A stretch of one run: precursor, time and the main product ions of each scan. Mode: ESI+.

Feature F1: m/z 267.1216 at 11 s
Peak m/z	Relative intensity
218.9845	100
182.9629	58
190.9905	46
220.9824	28
219.9811	28
200.9738	26
202.9703	19
192.9895	16
184.9608	16
154.9700	15
201.9760	14
172.9797	13
163.9955	12
162.9947	12
191.9907	12
164.9923	11
139.9727	10
138.9735	10
183.9653	10
131.0032	9
144.9858	9
153.0116	8
140.9711	8
126.9748	8
237.0287	7
149.0121	7
108.9629	7
193.9984	7

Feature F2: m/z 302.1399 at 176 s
Peak m/z	Relative intensity
148.0763	100
107.0505	43
145.0647	43
177.0798	28
239.1079	21
149.0804	11
159.0937	10
256.1306	9
254.1770	8
146.0664	7
123.0440	6
227.1133	6
241.1149	5
121.0674	5
240.1127	5
142.0853	5
239.0814	5
224.0859	4
225.0928	4
117.0713	4
284.1253	4
144.0737	4
162.0548	4
131.0063	4

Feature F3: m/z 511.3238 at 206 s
Peak m/z	Relative intensity
267.1579	100
268.1618	16
267.1251	10
265.1426	5

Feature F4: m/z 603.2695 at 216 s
Peak m/z	Relative intensity
415.1651	100
263.0822	63
245.0712	45
227.0609	23
416.1688	22
433.1775	8
264.0858	6
246.0761	4

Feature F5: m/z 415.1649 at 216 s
Peak m/z	Relative intensity
245.0706	100
263.0815	77
227.0599	42
209.0476	22
413.2527	14
228.0640	12
182.1189	12
387.0730	10
189.0426	9
246.0708	7
264.0854	6
369.0672	5
171.0335	5
413.1785	5
193.1269	5
153.0206	5
159.0892	5
183.1212	5
195.0869	5
201.1274	5
281.0929	5
285.0684	4

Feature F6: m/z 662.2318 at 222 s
Peak m/z	Relative intensity
295.0977	100
267.1030	20
296.1011	19
313.1083	11

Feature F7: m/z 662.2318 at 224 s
Peak m/z	Relative intensity
295.0979	100
267.1028	21
296.1013	18
313.1084	11
249.0918	4

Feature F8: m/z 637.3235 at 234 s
Peak m/z	Relative intensity
344.1744	100
343.1666	39
637.3218	33
345.1790	23
469.2571	21
512.2412	12
333.0613	7
470.2559	6
305.1506	5
513.2409	5
287.1426	4

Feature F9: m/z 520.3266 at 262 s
Peak m/z	Relative intensity
520.3301	100
420.2769	10
477.1233	5
402.2633	4
403.2689	4
203.1068	4
427.0409	4
197.1337	4
500.3088	3
281.0854	3
318.1486	3
161.0936	3
343.0802	3
133.1014	3
109.0983	3
501.3026	3
147.1192	3
235.1246	3
311.0612	3
237.1155	3
384.2513	3
341.0705	3
175.0305	3
206.1215	3

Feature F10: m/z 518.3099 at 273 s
Peak m/z	Relative intensity
518.3137	100
209.1209	12
400.2505	11
516.2900	8
101.0621	6
226.1504	6
382.2482	6
302.0833	5
267.1638	5
269.1221	5
157.1062	5
499.2735	5
137.0574	5
121.0654	5
133.1072	5
244.1670	4
515.2914	4
188.1142	4
159.1164	4
249.1481	4
287.0674	4
372.2543	4

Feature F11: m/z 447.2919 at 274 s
Peak m/z	Relative intensity
447.2943	100
136.0632	18
133.0660	4
131.0883	3
143.0854	3
121.1002	3
252.0775	3
145.0671	2
397.2021	2
249.1531	2
391.0809	2
157.0623	2
149.0196	2
120.0445	2

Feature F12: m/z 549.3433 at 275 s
Peak m/z	Relative intensity
300.1844	100
299.1774	44
549.3455	30
425.2675	22
301.1894	20
424.2601	15
426.2699	7

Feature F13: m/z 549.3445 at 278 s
Peak m/z	Relative intensity
300.1847	100
299.1770	42
549.3428	35
301.1868	34
425.2671	25
424.2600	15
426.2729	11
123.0429	4
300.1422	4

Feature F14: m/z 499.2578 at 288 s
Peak m/z	Relative intensity
305.1273	100
287.1186	70
269.1089	30
251.0948	11
404.2805	11
323.1398	9
237.1130	9
306.1311	9
288.1219	8
231.0952	7
270.1125	7
123.0447	6
273.1123	6
386.2673	6
253.1441	5
209.0776	5
497.3229	5
149.0948	5
251.1303	4
267.1233	4
195.1017	4
279.1188	4
311.1460	4
101.0613	4
183.0646	4
427.0695	4

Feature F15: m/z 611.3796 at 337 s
Peak m/z	Relative intensity
365.2437	100
243.1345	77
190.1614	57
120.0820	29
366.2495	19
219.1501	11
197.1335	11
593.3730	10
609.3407	10
147.1166	10
173.1343	8
161.1315	7
237.1069	7
123.0451	7
193.0852	6
213.1236	6
230.1528	6
608.3102	6
327.1446	6
181.0864	6
367.2542	6
244.1423	6
191.1615	5
231.1432	5
393.9680	5
398.2477	5
187.1478	5
209.1114	5

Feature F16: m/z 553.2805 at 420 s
Peak m/z	Relative intensity
551.2668	100
553.2797	74
123.0433	24
551.3578	22
522.2268	22
523.2527	11
237.1088	9
525.2997	8
195.1003	7
163.0748	7
393.1849	6
251.1263	6
524.2320	6
123.0813	6
295.1589	6
291.1158	6
197.0778	6
309.1427	6
175.0350	5
227.0144	5
265.1408	5
253.1089	5
353.1994	5
179.0639	5
91.0545	4
451.2083	4

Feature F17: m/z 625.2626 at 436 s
Peak m/z	Relative intensity
622.0295	100
623.0318	23
540.0066	11
477.9888	6
558.0171	4

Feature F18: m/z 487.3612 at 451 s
Peak m/z	Relative intensity
487.3611	100
133.1007	28
123.0409	14
149.0975	8
485.3584	7
111.0828	5
91.0563	5
209.0770	5
179.0713	4
171.1057	4
137.0610	4
197.0795	4
267.1243	3
153.0991	3
279.1533	3
237.1508	3

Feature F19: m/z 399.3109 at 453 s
Peak m/z	Relative intensity
399.3080	100
209.0793	15
123.0428	10
343.2220	8
181.0832	7
197.0811	7
340.3540	6
174.9918	5
193.0874	5
163.0739	5
201.0433	4
223.0918	4
137.0624	4
175.0320	4
111.0453	4
237.1176	4
265.1027	4

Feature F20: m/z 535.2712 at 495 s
Peak m/z	Relative intensity
535.2704	100
123.0419	11
197.0785	9
181.0874	8
533.2649	6
311.1463	6
237.1125	6
293.1367	6
249.1130	5
175.0325	5
269.1382	5
253.1018	5
183.0642	5
179.1053	5
107.0888	5
223.1315	5
137.0580	4
209.0760	4
255.1238	4
180.0739	4
265.1037	4
165.0600	4
195.0976	4
263.1199	4
533.3491	4
151.0747	4
476.2620	4
519.3621	4

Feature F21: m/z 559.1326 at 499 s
Peak m/z	Relative intensity
559.1323	100
123.0425	15
195.1012	13
181.0845	13
237.1118	11
557.2628	8
209.0766	7
223.0976	7
137.0576	6
139.0759	6
311.1532	6
301.2117	5
193.0846	5
341.1566	5
556.3210	5
285.1325	5
369.1906	5
225.0455	5
197.0821	4
183.0649	4
367.2132	4
211.0926	4
267.1239	4
121.0650	4
251.1255	4
238.1167	4
255.1175	4
427.2312	4

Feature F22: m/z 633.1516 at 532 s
Peak m/z	Relative intensity
633.1488	100
295.1480	13
209.0801	13
329.1614	13
197.0817	12
311.1478	11
179.0669	11
631.3224	8
237.1124	8
255.1225	8
123.0404	8
181.0812	8
631.2709	6
251.1279	5
369.2154	5
239.1290	5
293.1403	5
193.0849	5
631.4808	5
299.0693	5
355.0778	5
343.1676	5
195.1027	4
283.1129	4
329.2486	4
225.1090	4
191.0689	4
367.1786	4

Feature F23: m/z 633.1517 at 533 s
Peak m/z	Relative intensity
633.1498	100
123.0445	10
137.0584	8
329.1548	7
631.3196	7
197.0791	6
237.1113	5
255.1237	5
223.0968	4
181.0824	4
195.1007	4
209.0815	4
179.0715	4
323.1486	3
311.1456	3
631.4798	3
327.1457	3
226.9504	3
327.1778	3
385.1850	3
519.2615	3
337.1687	3
309.1567	3
267.1237	3
324.1459	3
341.1531	3
123.0813	2
301.0603	2

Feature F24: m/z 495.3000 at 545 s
Peak m/z	Relative intensity
495.2999	100
195.1005	11
237.1112	10
123.0440	9
181.0849	7
193.0833	6
209.0776	6
197.0798	5
184.8900	5
223.0978	4
179.0704	4
345.1663	4
253.1071	4
289.1463	3
311.1504	3
265.1110	3
325.1583	3
235.1300	3
293.1370	3
177.0882	3
251.1267	3
267.1204	3
137.0979	3
139.1112	3
367.1641	3
309.1694	3
439.2187	2
369.1985	2

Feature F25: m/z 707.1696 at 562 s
Peak m/z	Relative intensity
707.1658	100
197.0787	6
293.1321	5
295.1513	5
211.0942	4
123.0418	4
311.1499	4
269.1390	4
381.1858	4
177.0906	4
255.1223	3
267.1225	3
209.0827	3
327.1423	3
351.1830	3
309.1655	3
195.0972	3
253.1433	3
285.1331	3
355.0689	3
705.3597	3
385.1829	3
323.1439	3
365.1537	3
307.1458	2
235.1321	2
223.0958	2
183.0631	2

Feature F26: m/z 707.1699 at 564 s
Peak m/z	Relative intensity
707.1674	100
237.1117	22
123.0428	21
209.0780	12
369.1897	11
195.0988	9
295.1501	8
313.1616	8
197.0748	8
137.0579	8
365.1874	8
329.1573	7
181.0826	7
297.1292	7
327.1445	7
311.1440	7
101.0599	7
239.1205	6
255.1256	6
205.0461	6
403.2004	6
239.0898	6
269.1305	6
385.1859	6
165.0893	5
211.0938	5
267.1224	5
184.8951	5

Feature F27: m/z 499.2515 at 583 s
Peak m/z	Relative intensity
237.1099	100
123.0424	65
181.0825	52
195.0994	50
295.1497	47
137.0573	41
251.1263	39
193.0844	36
235.1309	36
209.0763	32
179.0684	31
369.1884	28
197.0805	25
255.1189	24
223.0967	23
267.1216	23
179.1077	23
497.2766	22
499.2477	22
121.0637	21
279.1195	20
325.1620	19
226.9525	18
163.0721	18
337.1617	17
253.1079	16
367.1763	16
177.0914	15

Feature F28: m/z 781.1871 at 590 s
Peak m/z	Relative intensity
781.1845	100
123.0421	21
237.1119	15
295.1497	13
351.1775	12
381.1947	12
323.1492	10
197.0801	10
251.1308	9
437.2081	9
181.0834	9
255.1176	8
211.0938	8
249.1128	8
216.9196	7
425.2120	7
385.1831	7
183.0634	7
253.1062	7
483.2616	7
137.0563	7
193.0808	7
311.1471	6
195.1003	6
341.1537	6
200.9555	6
285.1311	6
329.1605	6

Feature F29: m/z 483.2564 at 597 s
Peak m/z	Relative intensity
237.1102	100
295.1528	50
123.0421	44
195.1005	35
193.0847	32
483.2561	32
181.0854	31
235.1326	30
221.1145	27
179.0688	26
223.0961	26
481.2448	22
209.0782	21
251.1259	20
253.1438	19
197.0790	18
311.1472	18
137.0583	17
177.0920	16
238.1165	15
296.1559	14
163.0750	13
253.1068	13
249.1095	12
279.1567	12
309.1687	12
291.1560	11
255.1214	11

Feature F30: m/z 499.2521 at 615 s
Peak m/z	Relative intensity
237.1112	100
123.0427	65
181.0841	51
295.1521	45
137.0591	44
195.0986	40
179.0690	37
209.0795	36
497.2743	31
251.1264	29
193.0847	29
369.1889	25
311.1483	24
235.1324	24
309.1669	23
177.0908	22
499.2571	21
158.9648	20
223.0932	19
197.0806	18
293.1368	18
253.1433	16
325.1640	16
267.1183	16
279.1225	15
255.1166	14
121.0635	13
238.1125	13

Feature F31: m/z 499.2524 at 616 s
Peak m/z	Relative intensity
237.1105	100
123.0420	84
181.0845	79
235.1325	61
195.1000	61
179.0682	60
251.1251	47
193.0847	46
295.1521	42
137.0571	41
311.1487	40
197.0786	33
309.1677	32
369.1864	31
499.2542	30
177.0908	29
253.1446	28
239.0897	28
223.0965	26
267.1202	26
255.1213	26
325.1668	23
163.0747	23
179.1049	23
90.9776	22
497.2349	22
238.1183	21
209.1168	20

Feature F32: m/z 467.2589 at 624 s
Peak m/z	Relative intensity
237.1120	100
295.1526	70
465.2430	61
123.0424	55
467.2618	53
195.1004	48
179.0686	48
235.1322	40
193.0821	37
209.0800	37
223.0950	36
137.0576	34
181.0847	34
177.0882	30
165.0547	28
407.2071	27
163.0723	24
335.1863	24
277.1391	23
279.1544	22
221.1169	19
237.1476	19
293.1378	18
349.2017	17
251.1263	17
183.0632	16
205.0419	16
179.1085	16

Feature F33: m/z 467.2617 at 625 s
Peak m/z	Relative intensity
237.1108	100
123.0428	72
295.1535	54
235.1324	53
223.0933	49
467.2616	44
465.2453	40
195.1010	40
181.0862	35
137.0599	35
193.0848	31
293.1393	31
179.0704	23
277.1459	21
205.0853	20
179.1058	18
351.1812	17
407.2052	16
221.1140	16
238.1144	15
197.0817	15
281.1340	15
296.1534	15
151.0741	14
279.1570	14
177.0876	14
267.1200	14
349.1946	13

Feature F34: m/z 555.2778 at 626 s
Peak m/z	Relative intensity
123.0433	100
237.1107	76
195.1008	61
193.0843	50
181.0850	49
295.1523	48
253.1078	44
267.1199	41
197.0791	41
553.2891	35
235.1318	32
223.0956	31
137.0572	31
369.1874	30
311.1472	30
251.1259	29
309.1655	28
239.1285	27
179.0675	25
209.0809	24
307.1518	23
293.1334	23
425.2125	21
351.1793	20
179.1050	19
163.0753	19
277.1435	18
221.1146	18

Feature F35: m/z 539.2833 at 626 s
Peak m/z	Relative intensity
295.1506	100
237.1105	84
123.0428	69
181.0842	54
179.0705	45
251.1273	43
537.2764	42
195.0992	42
293.1394	39
223.0952	33
282.2826	33
351.1792	33
235.1305	32
277.1425	32
539.2810	31
179.1058	30
177.0918	28
209.0790	28
193.0879	28
353.1950	26
197.0779	22
369.1863	21
267.1227	20
221.1156	20
137.0582	19
409.2197	17
253.1080	16
163.0766	16

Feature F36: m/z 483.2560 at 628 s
Peak m/z	Relative intensity
237.1108	100
123.0428	60
295.1507	51
195.0995	41
251.1263	34
193.0860	32
179.0686	27
481.2430	25
209.0791	24
483.2560	23
137.0580	23
181.0850	22
481.2723	22
293.1365	21
235.1311	21
223.0956	19
296.1562	18
221.1169	18
353.1935	18
309.1317	18
309.1660	16
121.0651	13
255.1207	12
179.1053	12
177.0905	11
139.0745	11
209.1165	11
267.1237	11

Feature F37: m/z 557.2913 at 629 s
Peak m/z	Relative intensity
237.1108	100
123.0431	95
195.1004	78
295.1508	58
181.0856	57
197.0792	42
158.9659	40
137.0591	40
179.0697	39
309.1658	39
193.0836	38
251.1275	36
311.1492	36
223.0944	33
235.1319	29
555.3075	27
555.2678	27
557.2933	26
369.1875	25
425.2194	25
255.1191	23
209.1179	23
209.0786	21
211.0932	21
267.1215	21
177.0881	21
253.1076	19
253.1447	18

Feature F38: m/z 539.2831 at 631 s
Peak m/z	Relative intensity
237.1112	100
123.0429	84
295.1536	73
181.0856	52
539.2811	45
195.0999	39
193.0869	38
251.1273	35
197.0804	32
311.1468	31
309.1669	31
293.1392	29
537.2723	28
235.1326	27
282.2803	26
209.0796	26
223.0964	26
137.0585	24
179.0673	24
165.0530	23
267.1233	21
163.0734	20
239.0906	19
353.1927	18
200.9548	17
221.1157	17
90.9776	16
349.1637	16

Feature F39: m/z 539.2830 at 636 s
Peak m/z	Relative intensity
237.1109	100
295.1540	76
123.0428	67
181.0845	44
251.1268	43
195.0993	36
539.2773	33
537.2999	31
223.0956	31
179.0687	29
351.1772	28
253.1053	28
193.0841	27
209.0795	26
177.0911	24
235.1302	24
282.2789	23
137.0574	22
353.1971	21
409.2236	21
311.1471	21
253.1414	20
267.1220	20
335.1826	20
293.1352	19
211.0951	18
411.2412	18
238.1150	18

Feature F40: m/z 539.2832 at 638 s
Peak m/z	Relative intensity
237.1107	100
295.1517	82
195.0992	68
181.0849	60
123.0423	59
351.1758	45
293.1387	38
293.1736	33
193.0841	32
537.2590	31
539.2800	28
282.2813	26
137.0574	25
179.0689	25
251.1260	25
197.0801	25
223.0932	25
209.1171	24
221.1137	22
209.0806	22
353.1947	21
235.1292	19
269.1347	19
249.1104	18
325.1690	18
219.1000	17
253.1401	17
239.1261	17

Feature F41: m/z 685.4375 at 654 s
Peak m/z	Relative intensity
685.4371	100
237.1112	9
123.0429	7
195.1010	6
311.1463	6
295.1512	6
223.0951	4
211.0940	4
381.1914	4
197.0786	4
385.1829	4
323.1441	4
181.0867	4
209.0776	4
137.0596	4
251.1237	4
683.4287	3
369.1892	3
379.1720	3
253.1094	3
216.9254	3
309.1645	3
255.1213	3
251.0903	3
183.0628	3
367.1716	3
413.1796	2
397.1827	2

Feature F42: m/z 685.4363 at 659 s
Peak m/z	Relative intensity
685.4357	100
237.1095	2
123.0427	2
209.0826	2
255.1210	2
195.1008	2
295.1533	2
181.0851	2
197.0797	1
267.1237	1
385.1832	1
137.0584	1
179.0684	1
367.1734	1
369.1874	1
158.9663	1
329.1592	1
381.1854	1
193.0858	1
216.9233	1
327.1383	1
251.1277	1
231.0633	1
307.1505	1
253.1031	1
311.1467	1
337.1668	1
325.1636	1

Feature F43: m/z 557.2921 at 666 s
Peak m/z	Relative intensity
123.0425	100
237.1112	64
295.1538	52
197.0798	51
181.0834	51
555.2773	38
193.0849	37
137.0595	36
226.9543	36
253.1428	33
251.1256	30
223.0973	30
195.0976	30
557.2874	30
309.1675	29
179.0677	28
255.1207	27
235.1323	26
311.1507	26
555.3212	25
209.0804	23
267.1188	23
211.0971	22
90.9776	21
158.9661	21
369.1873	21
295.1196	20
353.1946	19

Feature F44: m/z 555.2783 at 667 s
Peak m/z	Relative intensity
237.1108	100
123.0423	71
195.1009	69
181.0842	62
295.1536	48
223.0955	41
197.0797	41
251.1256	39
311.1481	34
137.0584	34
179.0699	33
193.0833	29
235.1304	29
309.1700	27
553.2975	27
555.2723	25
325.1633	23
158.9645	22
209.0779	22
253.1060	21
253.1410	20
211.0934	20
239.1253	20
255.1214	19
293.1386	18
226.9525	18
164.0827	17
351.1768	17

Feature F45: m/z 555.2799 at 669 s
Peak m/z	Relative intensity
123.0430	100
237.1090	64
295.1527	60
195.1004	53
181.0841	51
251.1268	42
311.1493	41
137.0581	41
193.0842	40
555.2798	33
553.2925	32
179.0698	31
216.9218	27
209.0821	26
351.1814	26
307.1528	25
223.0932	24
267.1161	23
235.1342	20
158.9653	20
165.0517	20
226.9541	19
293.1375	19
197.0782	19
255.1254	18
177.0891	17
309.1695	17
353.1934	17

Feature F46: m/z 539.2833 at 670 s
Peak m/z	Relative intensity
237.1105	100
295.1525	77
282.2792	71
195.1003	60
181.0851	55
123.0435	51
251.1261	45
235.1327	34
539.2855	34
137.0577	33
179.0687	29
193.0847	29
197.0796	27
351.1801	24
293.1393	23
209.0784	22
307.1546	21
158.9663	21
537.2652	19
200.9551	19
221.1179	18
253.1088	18
353.1956	18
223.0934	17
311.1476	17
177.0894	16
409.2194	16
323.1567	16

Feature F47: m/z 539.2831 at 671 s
Peak m/z	Relative intensity
282.2805	100
237.1105	50
295.1538	40
195.1000	38
123.0425	35
251.1277	35
181.0836	34
299.3069	33
539.2811	26
311.1464	23
537.3019	22
223.0926	20
353.1970	20
235.1329	19
179.0728	19
351.1782	19
283.2835	19
193.0850	18
137.0579	17
279.1212	16
293.1374	16
309.1694	15
277.1417	15
537.2691	14
200.9532	13
307.1526	12
197.0787	12
281.2941	12

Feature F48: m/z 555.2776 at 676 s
Peak m/z	Relative intensity
123.0425	100
237.1096	83
295.1520	62
195.0996	52
181.0846	40
251.1262	40
553.3000	34
293.1348	34
193.0844	32
311.1458	31
226.9506	28
555.2787	28
158.9661	27
137.0579	26
197.0784	26
209.0799	25
235.1320	23
309.1686	22
553.2581	21
177.0905	21
253.1052	20
255.1204	19
223.0957	19
179.0673	19
283.1179	18
383.2055	18
221.1139	18
239.1231	18

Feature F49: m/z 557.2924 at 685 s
Peak m/z	Relative intensity
237.1109	100
123.0430	74
181.0849	70
197.0789	49
195.1016	48
295.1535	46
158.9651	40
193.0846	37
311.1486	33
226.9531	29
557.2962	29
179.0681	27
555.3184	26
555.2783	25
251.1268	24
177.0891	24
137.0606	24
209.0792	24
179.1059	23
223.0948	23
235.1305	22
353.1974	22
267.1230	22
211.0935	19
367.2136	19
253.1418	19
365.1966	18
427.2316	18

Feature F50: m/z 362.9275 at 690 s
Peak m/z	Relative intensity
90.9779	100
158.9658	53
237.1112	17
307.1534	16
123.0438	16
361.2361	16
179.0697	16
295.1156	16
193.0857	15
361.1545	14
295.1549	14
191.0701	13
195.0993	13
293.1401	12
361.2016	10
305.1372	10
361.2730	10
226.9510	10
161.0192	9
305.1040	8
305.1720	8
181.0845	8
275.1629	7
121.0650	7
263.1274	7
209.0794	7
223.0961	6
235.1318	6

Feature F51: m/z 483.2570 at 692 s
Peak m/z	Relative intensity
237.1105	100
123.0428	73
295.1521	58
195.0999	41
181.0849	38
223.0955	30
179.0684	29
209.0805	29
483.2560	26
235.1327	24
193.0850	23
351.1809	22
177.0893	21
353.1948	19
251.1262	19
293.1359	18
238.1153	17
221.1140	17
197.0802	16
163.0759	16
137.0567	16
253.1439	16
481.2711	16
481.2408	15
277.1424	14
296.1559	14
293.1734	13
179.1071	12

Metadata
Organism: Ceratotherium simum simum
MS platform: maXis
Study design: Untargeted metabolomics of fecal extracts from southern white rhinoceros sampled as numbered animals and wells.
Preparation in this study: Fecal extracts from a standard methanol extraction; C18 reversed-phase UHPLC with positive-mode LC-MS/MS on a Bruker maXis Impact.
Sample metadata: material: feces; extract: methanol; method: C18 RP-UHPLC, positive mode, Bruker maXis Impact
Data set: SD Zoo - TheWilds - Maxis
Repository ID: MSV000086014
